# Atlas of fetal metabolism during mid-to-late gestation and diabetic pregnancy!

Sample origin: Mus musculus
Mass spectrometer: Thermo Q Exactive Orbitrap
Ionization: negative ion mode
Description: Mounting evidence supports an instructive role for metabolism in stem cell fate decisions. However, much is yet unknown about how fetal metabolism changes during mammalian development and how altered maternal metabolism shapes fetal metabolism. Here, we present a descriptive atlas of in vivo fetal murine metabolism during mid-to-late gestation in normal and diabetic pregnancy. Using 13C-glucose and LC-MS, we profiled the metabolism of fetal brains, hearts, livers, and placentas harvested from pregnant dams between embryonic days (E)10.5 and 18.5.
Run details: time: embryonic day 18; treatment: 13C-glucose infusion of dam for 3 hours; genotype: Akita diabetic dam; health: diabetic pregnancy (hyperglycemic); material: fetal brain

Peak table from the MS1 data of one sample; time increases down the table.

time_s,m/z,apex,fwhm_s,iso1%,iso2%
581,336.9987,6.3e4,16,-,-
581,522.0595,6.2e4,12,-,-
581,160.9606,6.1e4,19,-,-
581,184.9665,4.4e4,34,-,-
581,525.0696,4.0e4,12,-,-
581,415.0746,3.9e4,16,-,-
581,583.9634,3.4e4,22,-,-
581,220.9820,2.7e4,15,-,-
581,260.1241,2.6e4,22,-,-
581,400.0400,2.1e4,12,-,-
581,119.0334,1.9e4,254,-,-
581,313.0337,1.8e4,19,-,-
581,460.1782,1.8e4,16,-,-
584,296.0070,8.6e4,50,-,-
584,742.0655,5.9e4,22,32,-
584,205.0340,5.8e4,25,-,-
584,262.9618,5.2e4,16,-,-
584,339.0349,4.7e4,31,-,-
584,393.0062,4.7e4,16,-,-
584,281.0031,4.6e4,22,-,-
584,373.0987,4.1e4,16,-,-
584,259.0693,4.0e4,25,-,-
584,258.9786,3.8e4,15,-,-
584,302.0636,2.9e4,41,-,-
584,282.9614,2.5e4,29,-,-
584,349.0527,2.2e4,34,-,-
584,470.1082,2.1e4,12,-,-
587,566.1210,9.0e4,15,48,-
587,569.1310,7.2e4,15,-,-
587,316.0329,7.2e4,22,-,-
587,545.1003,6.7e4,12,-,-
587,707.0826,3.7e4,15,-,-
587,341.1078,3.4e4,25,-,-
587,184.9884,3.4e4,41,-,-
587,407.0518,3.3e4,19,-,-
587,182.9290,3.3e4,70,-,-
587,568.1271,2.7e4,12,-,-
587,263.0408,2.7e4,22,-,-
587,200.0021,2.0e4,68,-,-
587,74.0232,1.5e4,274,-,-
590,511.1029,2.3e5,15,21,-
590,443.0147,2.1e5,19,15,12
590,182.9907,1.1e5,25,-,-
590,183.0292,9.1e4,28,-,-
590,810.0765,6.3e4,15,-,-
590,415.5188,5.8e4,16,38,-
590,274.1398,4.4e4,19,-,-
590,118.9970,4.1e4,51,-,-
590,401.2750,3.0e4,12,-,-
590,243.0619,2.6e4,28,-,-
590,615.2573,2.6e4,16,-,-
590,149.0076,2.6e4,19,-,-
590,96.9930,2.1e4,16,-,-
590,114.9565,2.0e4,520,-,-
590,827.2629,1.6e4,19,-,-
594,513.1193,9.4e4,22,19,-
594,200.0549,8.8e4,16,-,-
594,121.5179,7.9e4,19,-,-
594,705.1481,7.8e4,16,-,-
594,129.0416,7.4e4,19,-,-
594,475.0847,7.4e4,22,-,-
594,545.1474,7.2e4,16,23,-
594,108.0363,6.7e4,19,-,-
594,479.0354,6.7e4,22,-,-
594,832.0521,5.8e4,12,-,-
594,459.0638,4.5e4,13,-,-
594,521.0181,3.3e4,19,-,-
594,585.0927,3.3e4,15,-,-
594,226.0340,2.7e4,13,-,-
594,182.9798,2.4e4,41,-,-
594,629.2728,2.1e4,12,-,-
594,408.0881,2.0e4,13,-,-
594,441.0803,1.8e4,16,-,-
594,185.1534,1.8e4,97,-,-
597,492.0843,1.7e5,19,20,-
597,303.0275,1.7e5,16,-,-
597,629.1545,1.5e5,16,29,-
597,423.0408,1.5e5,19,-,-
597,495.1086,1.4e5,25,21,-
597,303.0965,9.9e4,22,-,-
597,130.5329,7.7e4,19,-,-
597,347.0460,7.6e4,19,-,-
597,187.9942,6.8e4,35,-,-
597,244.0451,6.6e4,19,-,-
597,727.1313,6.4e4,13,-,-
597,303.1055,6.2e4,22,-,-
597,444.1006,6.2e4,19,-,-
597,288.0824,6.1e4,22,-,-
597,75.7706,5.8e4,22,-,-
597,706.0997,4.7e4,13,-,-
597,341.0377,4.2e4,19,-,-
597,514.1694,4.0e4,19,-,-
597,156.0287,3.9e4,19,-,-
597,443.0961,3.7e4,22,-,-
597,341.0293,3.7e4,19,-,-
597,400.9753,3.6e4,12,-,-
597,285.0215,3.3e4,16,-,-
597,303.1323,3.1e4,16,-,-
597,485.0326,2.3e4,13,-,-
597,123.9006,1.7e4,101,-,-
597,171.0760,1.7e4,224,-,-
597,505.0749,1.7e4,19,-,-
600,168.9797,8.1e4,22,-,-
600,445.0228,4.6e4,16,-,-
600,381.0597,3.2e4,19,-,-
600,155.0440,2.8e4,25,-,-
600,330.0215,2.7e4,28,-,-
600,195.0066,2.3e4,13,-,-
600,156.0652,2.2e4,52,-,-
600,322.0430,1.6e4,16,-,-
600,88.0025,1.5e4,544,-,-
600,145.0126,1.3e4,43,-,-
603,593.1564,9.2e4,13,-,-
603,387.0434,3.2e4,19,-,-
603,937.2143,2.9e4,13,-,-
603,211.9952,2.6e4,16,-,-
603,184.0599,2.4e4,49,-,-
603,338.0650,2.4e4,25,-,-
603,423.9912,1.7e4,16,-,-
607,271.0563,1.5e5,19,13,-
607,298.0229,7.7e4,33,-,-
607,569.5496,4.8e4,16,56,-
607,915.2333,3.3e4,13,-,-
607,144.0287,2.5e4,23,-,-
607,129.9988,1.4e4,485,-,-
610,667.0620,1.2e5,19,46,54
610,731.1009,1.1e5,23,32,17
610,306.0662,1.0e5,19,27,-
610,182.9546,1.0e5,217,-,-
610,655.1075,7.9e4,19,30,-
610,259.0119,5.5e4,26,-,-
610,649.0950,5.2e4,19,-,-
610,393.0778,5.1e4,19,-,-
610,380.0138,3.8e4,23,-,-
610,182.9959,3.3e4,102,-,-
610,184.9515,3.1e4,102,-,-
610,333.0271,2.8e4,16,-,-
610,105.9344,2.6e4,286,-,-
610,329.0270,2.0e4,13,-,-
610,306.5731,1.9e4,13,-,-
610,70.3483,1.9e4,13,-,-
610,152.7869,1.8e4,13,-,-
610,829.0769,1.7e4,16,-,-
610,304.0603,1.6e4,16,-,-
610,671.0771,1.5e4,13,-,-
610,258.0373,1.4e4,37,-,-
610,221.1812,1.3e4,36,-,-
610,334.0258,1.2e4,13,-,-
613,353.0032,1.9e5,16,-,-
613,588.0727,1.9e5,19,24,-
613,183.0276,1.0e5,60,-,-
613,254.9807,9.8e4,23,-,-
613,318.0928,4.6e4,23,-,-
613,611.1937,4.1e4,16,-,-
613,611.1831,3.8e4,22,-,-
613,293.5331,3.7e4,16,-,-
613,753.0831,3.6e4,23,-,-
613,822.2302,2.9e4,19,-,-
613,682.1115,2.0e4,13,-,-
613,95.0033,1.9e4,133,-,-
613,404.0524,1.2e4,19,-,-
616,744.0814,1.1e5,19,25,-
616,210.9710,9.1e4,23,-,-
616,371.5368,8.5e4,19,24,-
616,204.9976,7.7e4,33,-,-
616,356.3860,5.3e4,23,33,-
616,275.0874,5.1e4,16,-,-
616,175.9973,4.7e4,16,-,-
616,186.9638,3.6e4,26,-,-
616,140.0701,2.9e4,87,-,-
616,554.1207,2.5e4,16,-,-
616,267.0378,2.5e4,16,-,-
616,210.0325,1.7e4,55,-,-
616,143.0335,1.6e4,118,-,-
616,677.0887,1.6e4,13,-,-
619,262.9524,1.2e5,20,-,-
619,288.9488,8.7e4,20,-,-
619,351.0557,7.3e4,16,-,-
619,201.1345,7.2e4,23,-,-
619,610.1106,6.5e4,16,-,-
619,304.0778,4.3e4,10,-,-
619,714.2421,4.2e4,16,-,-
619,300.0383,3.5e4,17,-,-
619,340.9292,3.4e4,13,-,-
619,209.9747,2.3e4,23,-,-
619,200.9851,2.2e4,33,-,-
619,287.9523,2.2e4,20,-,-
619,274.0561,2.1e4,24,-,-
619,304.5518,1.9e4,13,-,-
619,366.9253,1.9e4,17,-,-
619,228.9200,1.8e4,17,-,-
619,281.0142,1.8e4,13,-,-
619,546.0731,1.7e4,20,-,-
619,465.9809,1.5e4,27,-,-
619,174.0154,1.2e4,20,-,-
623,247.0562,2.1e5,17,9,-
623,246.0609,1.9e5,17,11,10
623,244.9514,8.9e4,17,-,-
623,365.0347,7.1e4,20,-,-
623,313.0031,6.6e4,43,-,-
